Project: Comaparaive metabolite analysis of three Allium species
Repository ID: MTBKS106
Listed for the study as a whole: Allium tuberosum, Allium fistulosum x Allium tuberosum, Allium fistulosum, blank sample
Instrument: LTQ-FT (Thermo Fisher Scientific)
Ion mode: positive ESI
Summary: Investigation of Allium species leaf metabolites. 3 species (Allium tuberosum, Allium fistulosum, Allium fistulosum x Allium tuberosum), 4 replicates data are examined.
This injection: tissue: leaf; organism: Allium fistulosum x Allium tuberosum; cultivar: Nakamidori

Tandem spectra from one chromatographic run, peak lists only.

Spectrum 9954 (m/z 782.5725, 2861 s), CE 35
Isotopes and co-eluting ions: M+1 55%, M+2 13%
strong (>30%): 520.291 502.417
medium (5-30%): 764.631 699.856 698.462 641.757 599.586 523.056 479.304 443.477 269.304
weak (<5%): 338.182 290.295

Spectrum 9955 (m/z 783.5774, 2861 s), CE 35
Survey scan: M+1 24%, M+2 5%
strong (>30%): 520.331 503.498 502.364
medium (5-30%): 767.326 765.358 630.187 605.624 600.575 599.416 591.293 574.691 556.347 490.564 443.098 408.260
weak (<5%): 738.189 737.016 709.531 681.471 581.569

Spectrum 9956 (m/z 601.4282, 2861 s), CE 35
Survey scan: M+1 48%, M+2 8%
strong (>30%): 583.383 509.373 221.110
medium (5-30%): 582.746 565.459 508.232 491.357 421.235 393.339 375.368 301.280 287.284 209.233 203.060 181.126
weak (<5%): 547.495 527.357 442.359 435.363 425.223 419.402 399.114 385.176 377.336 367.336 343.326 327.298 299.226 286.234 259.202 249.182 247.210 233.108 222.190 196.998 193.207

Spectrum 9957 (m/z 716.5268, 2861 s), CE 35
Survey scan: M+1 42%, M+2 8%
strong (>30%): 575.437

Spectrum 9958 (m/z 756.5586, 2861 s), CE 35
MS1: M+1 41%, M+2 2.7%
strong (>30%): 738.413 615.099 614.348 500.234 496.343
medium (5-30%): 740.567 739.524 730.876 729.442 722.186 713.645 695.494 685.097 682.783 669.644 644.859 620.078 605.819 593.364 590.602 572.948 564.030 547.519 545.063 530.186 506.184 503.734 478.214 426.996 335.275 311.321
weak (<5%): 599.441 544.249 526.371 502.965 494.148

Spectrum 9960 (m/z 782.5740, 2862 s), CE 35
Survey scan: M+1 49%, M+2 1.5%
strong (>30%): 520.365 502.482
medium (5-30%): 607.708 559.133 553.219 525.214 524.437
weak (<5%): 599.334 281.122

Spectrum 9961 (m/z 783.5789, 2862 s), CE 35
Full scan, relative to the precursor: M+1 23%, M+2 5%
strong (>30%): 520.383 502.451
medium (5-30%): 599.418 521.484 503.421 446.282
weak (<5%): 761.178 760.360 756.400 628.726 611.726 600.562 578.224 575.303 529.244 472.515 266.762 264.983

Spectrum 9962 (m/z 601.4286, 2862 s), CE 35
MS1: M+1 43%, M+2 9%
strong (>30%): 583.308 491.335 221.230
medium (5-30%): 565.402 509.441 508.462 393.329 301.122 287.188 203.232
weak (<5%): 547.470 527.294 520.343 443.364 442.480 425.377 421.321 417.403 391.246 377.387 375.372 359.171 352.325 343.280 313.299 305.315 300.247 299.128 289.216 286.195 247.207 233.211 223.228 222.283 207.146 195.090

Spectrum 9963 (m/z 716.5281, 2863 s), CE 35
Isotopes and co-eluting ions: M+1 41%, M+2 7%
strong (>30%): 575.412

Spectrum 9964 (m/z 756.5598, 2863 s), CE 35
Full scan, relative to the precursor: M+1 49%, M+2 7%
strong (>30%): 739.053 738.010 698.328 628.156 614.503 573.459 562.973 500.449 496.402 478.304
medium (5-30%): 739.671 707.297 701.158 696.481 639.646 615.420 593.858 584.322 575.612 544.970 527.535 516.327 479.471 471.112 453.406 422.261 352.285
weak (<5%): 727.137 543.399 499.152

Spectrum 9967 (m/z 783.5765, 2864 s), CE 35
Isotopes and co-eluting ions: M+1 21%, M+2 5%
strong (>30%): 520.322 502.336
medium (5-30%): 765.452 739.322 703.976 701.363 634.499 609.264 599.387 521.277 503.568 446.450
weak (<5%): 647.882 642.278 578.583

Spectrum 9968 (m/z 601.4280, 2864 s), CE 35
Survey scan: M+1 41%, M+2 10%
strong (>30%): 583.305 509.291
medium (5-30%): 565.457 491.401 393.368 375.341 301.148 221.111
weak (<5%): 547.515 527.390 521.289 508.385 435.282 429.276 425.289 391.425 387.428 377.210 367.304 357.272 311.318 309.343 300.153 299.254 287.255 286.346 285.288 283.204 277.243 261.256 247.129 222.244 213.156 209.122 207.141 203.197

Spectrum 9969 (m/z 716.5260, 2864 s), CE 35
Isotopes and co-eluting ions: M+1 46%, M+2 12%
strong (>30%): 575.463

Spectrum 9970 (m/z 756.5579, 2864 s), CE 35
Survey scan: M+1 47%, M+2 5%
strong (>30%): 729.099 615.531 614.479 555.748 500.276 496.450 478.372
medium (5-30%): 740.235 738.673 737.713 734.726 699.030 697.235 689.203 683.606 675.360 672.159 657.470 638.389 616.354 608.449 600.658 575.519 573.308 545.585 541.149 527.261 518.249 510.922 501.988 501.199 454.989 453.706 401.877 360.296 349.192

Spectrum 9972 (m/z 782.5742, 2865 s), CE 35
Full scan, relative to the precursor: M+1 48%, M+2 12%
strong (>30%): 520.292 502.525
medium (5-30%): 722.255 627.735 608.417 559.226 517.492 501.897 475.533
weak (<5%): 694.407 635.311 599.551

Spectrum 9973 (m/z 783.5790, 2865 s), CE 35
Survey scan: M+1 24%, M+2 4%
strong (>30%): 520.282 502.236
medium (5-30%): 708.686 641.320 599.516 503.289
weak (<5%): 767.251 765.755 739.616 723.581 668.646 580.980 545.121 442.948

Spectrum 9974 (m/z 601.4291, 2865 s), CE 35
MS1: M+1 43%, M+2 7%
strong (>30%): 583.363 509.420 491.333 221.117
medium (5-30%): 582.381 565.451 508.501 393.308 375.321 367.175 301.212 287.315 209.101 203.094
weak (<5%): 547.462 545.292 527.489 453.437 442.394 435.422 425.330 421.326 420.390 403.399 387.367 377.215 357.187 313.258 300.279 299.270 286.310 247.227 237.287 222.175 207.211 191.186

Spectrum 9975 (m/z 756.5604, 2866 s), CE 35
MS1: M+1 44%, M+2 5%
strong (>30%): 614.417 500.404 496.232 478.357
medium (5-30%): 741.641 738.120 737.388 724.534 712.694 711.619 692.702 615.539 600.630 595.118 584.496 576.240 573.296 570.454 545.399 544.072 527.860 494.242 488.864 479.110 475.184 417.503 403.491 337.159 335.376 317.210 313.733
weak (<5%): 714.045 679.901

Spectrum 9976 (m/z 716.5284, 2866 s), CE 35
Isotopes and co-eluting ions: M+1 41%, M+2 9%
strong (>30%): 575.433
medium (5-30%): 574.830

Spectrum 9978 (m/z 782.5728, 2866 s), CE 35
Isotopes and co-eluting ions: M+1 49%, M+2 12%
strong (>30%): 502.439
medium (5-30%): 764.330 752.709 707.508 632.478 599.435 520.331 371.969 288.152
weak (<5%): 582.618 500.172 343.224

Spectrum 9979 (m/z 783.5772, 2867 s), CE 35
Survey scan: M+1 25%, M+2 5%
strong (>30%): 520.285 502.495
medium (5-30%): 766.798 521.416 503.457 408.158
weak (<5%): 642.703 641.306 599.630 337.406

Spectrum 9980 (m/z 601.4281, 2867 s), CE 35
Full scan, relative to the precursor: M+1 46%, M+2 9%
strong (>30%): 583.392 509.406 221.197
medium (5-30%): 582.419 565.345 508.418 491.415 393.337 375.202 301.266 209.232
weak (<5%): 453.355 435.271 425.282 421.317 419.513 399.214 391.336 377.301 367.333 327.285 317.356 300.231 291.246 289.328 287.314 285.248 275.297 261.171 247.223 237.215 211.250 207.185 197.234 195.005 181.215

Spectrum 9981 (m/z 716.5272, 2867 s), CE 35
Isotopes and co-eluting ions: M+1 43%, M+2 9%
strong (>30%): 575.449

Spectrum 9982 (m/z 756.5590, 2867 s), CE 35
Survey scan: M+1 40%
strong (>30%): 734.456 614.514 612.701 605.987 591.774 539.015 500.554 496.273
medium (5-30%): 738.684 729.409 724.992 716.478 712.872 706.895 695.269 643.968 618.360 607.367 597.591 590.559 575.078 573.453 564.448 545.573 482.008 478.463 476.513 466.696 349.290 305.277

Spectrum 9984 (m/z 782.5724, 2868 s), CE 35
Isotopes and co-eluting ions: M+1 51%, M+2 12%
strong (>30%): 520.357 502.431
medium (5-30%): 716.942 599.550
weak (<5%): 767.752 736.334 503.542 315.111 311.182

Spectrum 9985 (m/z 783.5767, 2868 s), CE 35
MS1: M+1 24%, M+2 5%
strong (>30%): 520.415 503.280 502.330
medium (5-30%): 711.805 599.665 583.687 521.188 500.254
weak (<5%): 746.991 741.495 723.582 607.435 527.513 446.041

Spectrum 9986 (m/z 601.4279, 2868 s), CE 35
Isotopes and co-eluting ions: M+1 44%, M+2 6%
strong (>30%): 583.374 509.339 221.097
medium (5-30%): 582.755 565.424 491.412 393.376 385.322 301.286 287.242 209.264
weak (<5%): 545.344 508.369 445.303 443.415 442.295 435.399 425.366 421.193 419.336 413.353 399.431 391.417 377.257 375.318 371.354 367.207 365.257 342.954 327.365 300.294 261.146 247.282 222.205 207.253 179.121

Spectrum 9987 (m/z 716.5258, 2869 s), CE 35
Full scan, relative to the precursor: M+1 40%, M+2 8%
strong (>30%): 575.444
medium (5-30%): 574.799

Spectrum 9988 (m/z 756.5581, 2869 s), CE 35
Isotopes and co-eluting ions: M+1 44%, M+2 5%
strong (>30%): 734.524 687.119 614.574 573.247 545.442 500.418 496.426 478.293 469.103 249.100
medium (5-30%): 752.576 740.999 738.612 714.445 712.423 627.767 624.773 615.666 608.281 600.384 583.251 574.343 569.469 515.796 485.214 479.523 420.302 401.477 299.034 239.934

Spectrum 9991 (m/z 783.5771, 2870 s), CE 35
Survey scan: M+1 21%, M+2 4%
strong (>30%): 520.433 502.325
medium (5-30%): 521.466 503.293 501.653 468.210
weak (<5%): 764.826 724.148 641.470 600.883 574.726 558.329 534.704 516.771 486.232 478.396 385.471

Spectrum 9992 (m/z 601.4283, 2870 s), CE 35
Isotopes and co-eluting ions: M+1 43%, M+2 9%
strong (>30%): 583.307 509.394
medium (5-30%): 565.534 491.336 393.269 301.191 287.201 221.117 209.023 203.177
weak (<5%): 564.863 545.427 527.391 508.780 507.950 442.325 435.316 425.408 421.456 392.296 385.004 377.271 375.182 367.436 357.311 319.261 313.277 299.302 286.300 285.223 277.298 275.258 247.218 237.214 207.260 181.188

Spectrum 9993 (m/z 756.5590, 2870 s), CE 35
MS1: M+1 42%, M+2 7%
strong (>30%): 500.283 496.397 478.407
medium (5-30%): 739.484 735.369 723.752 717.921 707.035 629.738 614.294 600.705 574.687 573.558 545.446 527.393 518.333 507.320 503.353 493.071 461.474 317.283
weak (<5%): 741.446 737.908 737.131 712.523 615.492 603.458 498.313 406.411 329.314 217.079

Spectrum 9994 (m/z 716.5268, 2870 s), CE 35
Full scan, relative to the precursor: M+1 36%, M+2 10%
strong (>30%): 575.430

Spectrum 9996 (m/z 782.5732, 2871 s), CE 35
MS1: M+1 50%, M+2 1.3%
strong (>30%): 520.228 502.247
medium (5-30%): 764.779 750.141 736.533 599.338 252.122
weak (<5%): 766.307 648.278 455.165 284.028

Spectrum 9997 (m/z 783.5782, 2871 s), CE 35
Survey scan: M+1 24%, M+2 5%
strong (>30%): 520.395 502.348
medium (5-30%): 764.769 759.493 521.511 503.473 446.402 444.257 443.201
weak (<5%): 723.007 617.342 600.364 573.323 257.240

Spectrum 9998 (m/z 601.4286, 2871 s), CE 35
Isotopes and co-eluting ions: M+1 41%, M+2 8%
strong (>30%): 583.405 509.314 491.305
medium (5-30%): 582.674 565.373 393.370 375.360 301.298 287.170 221.074 209.141
weak (<5%): 527.393 435.309 425.396 421.274 403.392 399.162 387.460 385.442 377.299 373.277 367.360 357.283 335.234 299.176 286.177 273.193 261.302 235.201 223.218 222.198 213.174 207.250 203.243 191.099 181.189

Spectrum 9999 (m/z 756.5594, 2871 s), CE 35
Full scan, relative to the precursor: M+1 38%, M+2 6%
strong (>30%): 738.242 614.637 573.610 518.670 500.418 496.396 478.305
medium (5-30%): 734.829 733.109 712.705 710.627 709.272 672.694 641.207 639.927 628.020 626.421 615.482 606.803 601.399 595.824 579.069 545.818 544.232 524.100 517.330 490.489 479.175 474.440 469.292 415.231 324.183 299.686 289.296
weak (<5%): 643.445 494.407

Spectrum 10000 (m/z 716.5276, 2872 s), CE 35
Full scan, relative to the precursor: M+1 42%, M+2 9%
strong (>30%): 575.395

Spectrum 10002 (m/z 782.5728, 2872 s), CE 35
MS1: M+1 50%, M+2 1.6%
strong (>30%): 502.377
medium (5-30%): 737.729 599.404 574.550 520.771 520.151 423.426 404.259 252.979
weak (<5%): 726.363 543.484

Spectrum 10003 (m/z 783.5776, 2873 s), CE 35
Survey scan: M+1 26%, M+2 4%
strong (>30%): 520.369 502.404
medium (5-30%): 626.214 599.549 554.153 553.467 521.416 503.554 498.164
weak (<5%): 765.246 723.484 693.242 669.886 641.271 629.459 455.239 396.987
